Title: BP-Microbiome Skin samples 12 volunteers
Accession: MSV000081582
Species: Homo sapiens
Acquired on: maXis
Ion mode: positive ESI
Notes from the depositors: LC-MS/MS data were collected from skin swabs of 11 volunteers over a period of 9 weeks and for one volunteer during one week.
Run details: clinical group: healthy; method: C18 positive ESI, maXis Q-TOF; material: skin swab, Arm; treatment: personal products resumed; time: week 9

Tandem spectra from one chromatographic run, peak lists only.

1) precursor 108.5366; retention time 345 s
<mz>90.524 98.513 108.539</mz>
<intensity>5751 9999 3584</intensity>

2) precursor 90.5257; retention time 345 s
<mz>79.018 88.023</mz>
<intensity>1565 9999</intensity>

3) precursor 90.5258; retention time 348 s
<mz>88.022</mz>
<intensity>9999</intensity>

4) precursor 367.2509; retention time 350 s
<mz>97.069 117.102 165.125 205.130 207.102 213.043 251.127 255.223 256.142 290.169 294.957 301.182 351.239 364.798 365.098 365.133 365.235 365.269</mz>
<intensity>7853 6529 7346 6733 4591 5102 3264 4693 4591 4897 5715 3978 5000 2346 2040 9999 5510 2960</intensity>

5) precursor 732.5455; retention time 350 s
<mz>133.084 142.060 151.076 161.094 165.125 175.125 191.064 191.108 196.120 234.069 247.771 283.065 283.165 292.208 299.243 309.152 327.235 349.249 363.205 452.840 463.045 463.255 503.303 523.167 529.383 563.364 629.027 635.400 675.355 681.374 681.437 700.385 715.523 729.454 730.436 732.535</mz>
<intensity>3999 4348 6347 5390 4782 4260 4870 5302 3652 4956 5825 4521 3564 5219 4348 4956 4260 3740 6088 5043 3740 4174 3652 4348 4174 3913 6171 4870 4870 3652 4782 6088 3564 5043 9999 9652</intensity>

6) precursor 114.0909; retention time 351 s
<mz>96.079 114.092</mz>
<intensity>1999 9999</intensity>

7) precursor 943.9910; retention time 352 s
<mz>156.045 183.098 187.117 193.062 193.109 255.232 301.245 336.123 337.100 361.057 417.105 429.184 441.093 448.127 476.258 501.271 517.101 523.331 561.201 571.214 601.290 615.287 625.970 653.268 665.103 751.272 773.397 775.034 784.448 802.085 809.437 810.461 814.723 914.207 941.418 943.985</mz>
<intensity>3034 2024 1556 1828 1673 2335 1517 1595 1556 1556 1750 1595 1673 1712 1750 2101 1556 1867 1556 1595 1595 2101 2878 2373 1556 1867 1634 1634 2062 1907 1828 1828 2839 2140 1673 9999</intensity>

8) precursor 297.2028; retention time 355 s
<mz>90.982 169.083 173.131 176.977 182.091 183.232 207.174 210.111 214.167 216.864 229.123 237.218 237.923 256.224 261.151 266.284 266.995 278.180 278.213 297.199</mz>
<intensity>5092 6479 4536 3425 4443 1111 4074 5000 6205 4443 7221 5649 3518 4443 4074 4074 3610 2871 8612 9999</intensity>

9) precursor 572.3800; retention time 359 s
<mz>115.076 125.099 133.084 140.067 150.135 159.077 159.117 173.134 183.103 253.223 257.250 259.128 297.008 297.203 298.202 301.169 307.187 313.272 314.283 341.061 373.142 375.253 383.072 415.227 421.343 436.102 439.275 461.318 463.229 473.178 490.347 538.334 540.375 553.382 570.318 570.352</mz>
<intensity>1824 1676 1529 1265 1323 1529 1412 1911 1647 1705 1500 1235 1559 9999 3264 1323 1559 4118 2029 1294 1647 1442 1265 1765 1352 1412 1794 1500 1471 1382 1853 1323 1705 1559 1294 1471</intensity>

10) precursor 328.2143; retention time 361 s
<mz>81.069 114.135 114.888 123.114 155.090 163.111 169.116 169.195 170.199 193.122 207.171 213.113 215.023 217.195 229.105 231.233 232.236 235.196 248.261 248.308 249.181 249.268 254.011 254.100 258.194 270.240 275.220 288.252 290.102 292.201 293.208 307.229 310.236 313.220 326.324</mz>
<intensity>1428 1793 308 1289 1261 1092 897 2380 1149 1261 1204 784 2353 1204 1568 9999 2578 1204 1316 1988 1204 1036 1120 1793 1540 1289 1400 672 1456 1008 1372 1232 1092 1289 3193</intensity>

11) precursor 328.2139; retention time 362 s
<mz>85.106 108.008 113.130 117.052 125.096 141.128 169.201 174.074 183.133 195.133 227.195 231.231 232.230 233.185 235.013 248.260 248.293 249.256 250.258 270.237 285.283 295.227 308.230 309.170 309.879 310.993 311.190 326.322</mz>
<intensity>2578 316 2842 2053 3420 3051 3264 316 2158 2158 3105 8315 1947 2842 316 9999 2368 2527 1737 2315 2158 1684 2368 2683 1158 1842 2420 3420</intensity>

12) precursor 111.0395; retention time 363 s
<mz>100.033 102.031 111.043</mz>
<intensity>9999 4545 5605</intensity>

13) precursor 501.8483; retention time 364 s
<mz>99.082 117.091 135.082 140.069 145.102 157.122 173.117 174.127 181.121 191.122 199.113 215.091 221.073 227.132 227.855 239.145 243.229 251.180 252.164 263.166 270.194 274.180 293.947 299.209 310.203 312.148 315.204 328.261 331.207 337.750 387.223 389.255 476.136 481.327 482.848 483.330</mz>
<intensity>3913 5869 3623 4204 3696 4855 4565 4855 3696 3913 4421 5219 3767 5942 4130 4565 3913 4204 4926 4782 3984 4130 3767 4926 3984 5219 3840 5507 9999 5942 4709 3696 4204 6015 4057 3984</intensity>

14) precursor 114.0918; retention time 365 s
<mz>96.080 114.093</mz>
<intensity>1850 9999</intensity>

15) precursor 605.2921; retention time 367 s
<mz>105.073 133.084 163.078 189.110 189.129 194.115 227.127 228.131 244.900 277.182 296.961 298.305 311.182 338.265 343.031 351.250 365.131 371.193 374.975 395.236 397.174 401.150 416.159 434.131 435.221 441.310 465.284 491.306 501.319 517.236 541.077 549.066 569.329 586.355 597.877 605.293</mz>
<intensity>2597 3672 2485 3220 3164 3615 4067 2656 3051 3672 3559 2768 3220 3842 3220 3388 2993 2937 2541 2881 2485 2712 3051 2712 2597 3615 3051 2712 2937 2712 2768 2993 2768 2881 3276 9999</intensity>

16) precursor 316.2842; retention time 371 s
<mz>88.075 106.085 147.115 149.060 190.869 209.167 209.190 219.180 255.224 263.230 293.041 295.223 298.267 298.305 299.174 301.269 306.821 313.811 316.280</mz>
<intensity>5737 7939 4484 3088 3457 4191 2279 2132 3823 2500 3530 2500 3308 1985 5073 3381 4043 1911 9999</intensity>

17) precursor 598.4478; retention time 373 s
<mz>127.076 143.090 147.113 150.025 151.027 155.145 157.122 177.117 179.107 189.173 227.084 227.202 235.171 267.138 273.202 303.055 305.208 310.208 314.177 339.301 341.112 393.258 397.242 411.654 422.195 447.273 461.151 462.177 523.407 528.843 563.361 577.141 581.425 582.437 583.437 598.439</mz>
<intensity>3313 3313 4758 3554 3193 3493 2710 3252 2771 3193 2710 2651 2529 2710 2651 2651 2469 3012 2951 3796 3916 2890 3071 2710 2832 3012 4277 3916 3071 2832 3374 4096 5781 2890 2529 9999</intensity>

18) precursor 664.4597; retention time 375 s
<mz>133.087 135.117 140.065 173.121 201.163 217.122 234.188 237.154 245.130 267.200 320.235 323.184 345.111 365.136 365.273 365.364 366.139 367.137 393.262 394.165 401.234 403.239 443.706 458.321 542.693 551.354 605.367 616.397 624.413 645.385 647.341 647.430 654.914 662.457 662.665 664.456</mz>
<intensity>4812 4211 8271 4436 3908 4060 3759 4211 5039 3759 3984 3383 3232 9999 3232 3984 3608 4587 3608 4511 3532 4360 3459 3532 3835 3308 3383 3984 3459 3759 3532 5263 5112 4211 4812 8495</intensity>

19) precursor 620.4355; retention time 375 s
<mz>163.070 163.114 165.092 178.132 184.041 193.125 234.194 259.205 275.243 280.209 299.161 307.169 317.215 321.233 321.255 337.228 348.294 356.286 365.136 385.136 387.250 397.254 407.181 431.117 465.182 553.326 555.943 559.107 567.306 587.313 603.421 604.418 610.896 611.417 618.254 620.431</mz>
<intensity>5039 3510 7787 4426 5341 4045 3281 3816 3894 4809 3664 3894 4655 5649 4733 5341 2900 3589 7861 5341 3740 3589 3359 3205 3054 4350 3205 3359 3359 3130 3969 3054 3510 3510 3359 9999</intensity>

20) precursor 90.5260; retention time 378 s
<mz>79.018 88.024 90.522</mz>
<intensity>9999 4572 4497</intensity>

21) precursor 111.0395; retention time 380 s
<mz>87.001 92.942 96.012 97.032 100.009 109.020</mz>
<intensity>1449 8983 9999 7680 9999 6811</intensity>

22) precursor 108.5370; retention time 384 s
<mz>97.514 98.516</mz>
<intensity>3593 9999</intensity>

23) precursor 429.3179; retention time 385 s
<mz>109.107 114.088 134.081 154.084 157.045 175.107 180.968 209.127 213.935 215.023 223.132 227.198 228.984 255.166 257.202 291.135 319.087 341.219 342.233 355.222 368.330 369.164 371.151 372.175 377.119 382.721 389.118 390.916 409.318 410.304 411.263 413.309 426.170 427.107 427.287</mz>
<intensity>6118 6943 5175 4587 7411 4941 3530 7294 2824 8114 3999 5766 5649 5883 9999 3293 3999 4707 4235 3881 3881 6821 3647 4941 1294 7411 6703 4118 5175 3999 5175 1765 3647 3176 4707</intensity>

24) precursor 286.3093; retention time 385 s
<mz>103.080 123.083 141.097 231.074 240.188 246.046 271.228 284.290 286.310</mz>
<intensity>1352 2607 1947 1089 2013 1749 1518 1420 9999</intensity>

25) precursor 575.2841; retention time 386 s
<mz>105.072 140.074 151.145 153.092 155.113 161.091 161.132 195.114 227.132 237.130 239.085 243.108 243.143 265.105 325.267 331.221 338.233 352.264 363.251 365.129 371.163 452.151 455.340 456.337 463.105 471.342 485.372 495.321 495.391 513.117 514.803 521.323 538.316 542.438 544.153 575.285</mz>
<intensity>1749 813 778 1219 848 901 1025 972 918 989 742 1078 1183 972 795 865 989 1042 1219 1025 848 760 2156 1236 936 1025 724 2668 778 954 848 831 954 954 936 9999</intensity>

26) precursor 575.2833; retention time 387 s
<mz>105.070 106.076 143.116 149.097 163.101 163.147 177.117 191.100 209.112 224.861 228.215 249.102 301.141 301.190 307.215 315.282 363.254 369.166 369.224 374.229 407.302 411.303 429.308 455.332 471.342 472.322 481.330 482.342 527.637 534.968 558.322 560.443 572.398 572.903 573.384 575.286</mz>
<intensity>1063 505 568 505 526 768 915 537 642 642 611 568 810 726 505 547 526 590 568 600 810 579 505 1084 537 526 526 642 600 516 663 568 674 590 621 9999</intensity>

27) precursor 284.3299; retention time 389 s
<mz>80.945 85.102 149.128 225.186 249.030 249.919 266.206 267.987 268.296 282.340 284.331</mz>
<intensity>288 266 305 288 277 222 294 322 194 133 9999</intensity>

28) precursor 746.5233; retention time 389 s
<mz>89.059 109.103 133.094 177.113 199.102 218.915 223.126 227.199 228.212 235.132 265.173 319.290 331.210 358.203 363.080 376.054 380.066 413.265 423.098 461.284 467.259 483.366 485.149 549.303 562.180 581.312 591.189 618.393 620.312 649.456 650.440 664.109 696.870 727.392 729.520 746.530</mz>
<intensity>2500 3462 3750 2115 2644 2259 2356 9999 4663 2644 2981 2595 2259 2115 2307 3174 2356 2693 2885 2163 2163 2115 2549 2788 2885 2595 2307 2068 2452 5146 2356 2068 2549 2212 2212 6586</intensity>

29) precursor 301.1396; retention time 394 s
<mz>111.116 123.083 133.084 139.071 170.118 181.158 184.076 257.100 264.836 265.150 283.165 284.230 286.823 299.154 301.140</mz>
<intensity>3769 3230 3999 3999 4538 3230 4384 3462 461 3383 3076 3845 461 4460 9999</intensity>

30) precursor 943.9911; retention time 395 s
<mz>147.072 209.153 227.153 235.117 272.191 293.195 307.219 325.128 349.182 368.941 383.196 404.202 423.254 424.076 436.110 449.374 451.259 457.216 560.843 592.688 593.240 595.305 604.385 614.282 647.145 739.582 761.941 814.212 825.625 853.613 857.870 864.623 877.457 887.436 932.704 941.554</mz>
<intensity>6487 7299 6758 8917 5946 5811 7840 5405 9187 6082 9999 5541 7840 7434 5270 5405 7164 7164 6487 6217 5541 6217 6082 5405 6352 7299 7029 8511 6893 5811 5405 7029 7164 5405 7975 5541</intensity>
